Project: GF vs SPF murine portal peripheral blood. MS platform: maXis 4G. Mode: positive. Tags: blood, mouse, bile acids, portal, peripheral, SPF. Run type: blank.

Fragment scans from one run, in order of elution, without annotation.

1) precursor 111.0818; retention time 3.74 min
large (20-100%): 78.000 87.005 88.003 88.026 96.011 97.012 111.081
medium (5-20%): 82.997 89.002 107.036

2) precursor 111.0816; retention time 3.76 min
large (20-100%): 78.000 87.005 88.027 90.948 96.011 111.081
medium (5-20%): 75.008 88.005 99.015 105.016

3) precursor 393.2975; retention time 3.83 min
large (20-100%): 110.976 393.295
medium (5-20%): 140.104 176.939 268.019 283.050 304.028 317.050 341.117 390.423

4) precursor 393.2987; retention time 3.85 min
large (20-100%): 202.964 393.298
medium (5-20%): 190.958 209.047 209.082 231.041 297.214 318.893 341.013 345.931

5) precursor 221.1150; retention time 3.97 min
large (20-100%): 161.086 221.118
medium (5-20%): 115.043 127.005 128.950 132.980 153.016 166.016 177.977 185.074

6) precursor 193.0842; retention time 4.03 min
large (20-100%): 107.961 193.083
medium (5-20%): 100.049 101.020 109.963 123.038 135.042 139.984 146.991 163.119

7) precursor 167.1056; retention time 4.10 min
large (20-100%): 84.960 125.988 167.103
medium (5-20%): 93.971 95.050 115.016 143.991 149.010 149.044 164.062

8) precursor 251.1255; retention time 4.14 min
large (20-100%): 187.993 239.939 251.124
medium (5-20%): 169.910 182.013 191.069 191.099 193.089 206.004 229.072

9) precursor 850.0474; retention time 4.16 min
large (20-100%): 808.000 809.008
medium (5-20%): 162.968 245.935 299.925 320.917 850.038
small (0-5%): 364.842 675.986 774.948

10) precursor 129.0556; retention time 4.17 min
large (20-100%): 101.060
medium (5-20%): 82.063 96.011 101.020 110.012 116.009 129.054
small (0-5%): 87.047 118.965

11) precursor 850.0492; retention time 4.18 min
large (20-100%): 675.986 808.003
medium (5-20%): 227.928 299.926 809.012 850.052
small (0-5%): 245.937 286.997 317.936 681.811

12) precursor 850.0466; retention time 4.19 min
large (20-100%): 808.000 809.003
medium (5-20%): 182.973 227.924 254.018 543.966 667.861 850.045
small (0-5%): 175.988 396.853

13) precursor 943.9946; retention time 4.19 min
large (20-100%): 943.994
medium (5-20%): 267.039 285.040 292.145 387.933 505.300 571.814 699.826 799.645 940.985

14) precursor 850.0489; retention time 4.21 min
large (20-100%): 807.999 850.051
medium (5-20%): 227.930 245.937 247.927 267.008 301.317 722.845 808.997 809.023

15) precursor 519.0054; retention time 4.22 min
large (20-100%): 198.908 223.839 246.997 271.113 403.034 480.280 498.494 507.508
medium (5-20%): 310.989 342.125

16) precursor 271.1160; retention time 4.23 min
large (20-100%): 271.116
medium (5-20%): 123.039 124.032 131.003 144.049 144.981 162.139 184.962 208.014 232.905

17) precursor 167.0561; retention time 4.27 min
large (20-100%): 84.961
medium (5-20%): 105.013 123.080 125.985 128.059 131.005 143.999 162.007 163.989 167.055

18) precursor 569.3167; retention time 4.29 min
large (20-100%): 526.512 569.312
medium (5-20%): 224.961 344.187 344.982 426.465 444.218 471.099 482.888 520.918

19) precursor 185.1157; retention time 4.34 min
large (20-100%): 113.964 163.117 185.117
medium (5-20%): 98.974 105.936 119.969 127.092 132.977 142.962 163.003

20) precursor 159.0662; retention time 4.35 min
large (20-100%): 159.065
medium (5-20%): 76.930 98.975 117.073 117.935 128.949 134.984 135.947 141.091 146.966

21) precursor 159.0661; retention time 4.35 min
large (20-100%): 117.051 159.065
medium (5-20%): 76.927 78.995 98.977 99.078 101.062 113.963 123.080 147.059

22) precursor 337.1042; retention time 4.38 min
large (20-100%): 337.105
medium (5-20%): 81.072 118.928 128.983 170.973 207.027 219.071 250.936 274.898 279.095

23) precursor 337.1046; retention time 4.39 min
large (20-100%): 337.103
medium (5-20%): 191.069 249.006 255.111 256.017 263.890 305.039 313.952 331.202 332.890

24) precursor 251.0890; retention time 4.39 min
large (20-100%): 81.033 251.086
medium (5-20%): 88.933 146.984 158.051 184.097 190.964 219.072 231.068 246.931

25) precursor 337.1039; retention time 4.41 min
large (20-100%): 337.107
medium (5-20%): 123.081 157.010 191.022 212.931 219.116 274.856 277.131 297.072 313.217

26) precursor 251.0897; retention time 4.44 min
large (20-100%): 251.091
medium (5-20%): 101.974 131.005 134.034 162.981 207.029 209.138 210.969 223.936 246.985

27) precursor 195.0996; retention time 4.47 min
large (20-100%): 135.046 195.098
medium (5-20%): 116.995 128.988 131.038 153.946 157.013 165.010 171.963 177.004

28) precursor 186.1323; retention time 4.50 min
large (20-100%): 98.987 127.075 127.093 145.110 163.117 163.939 181.126
medium (5-20%): 84.964 143.060 144.917

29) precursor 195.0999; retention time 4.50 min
large (20-100%): 135.044 159.014 171.961 195.098
medium (5-20%): 110.960 113.962 152.934 153.952 154.074 167.107

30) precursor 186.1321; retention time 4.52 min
large (20-100%): 127.076 163.115 163.938 181.130
medium (5-20%): 75.026 121.070 160.989 163.970 164.124 181.952
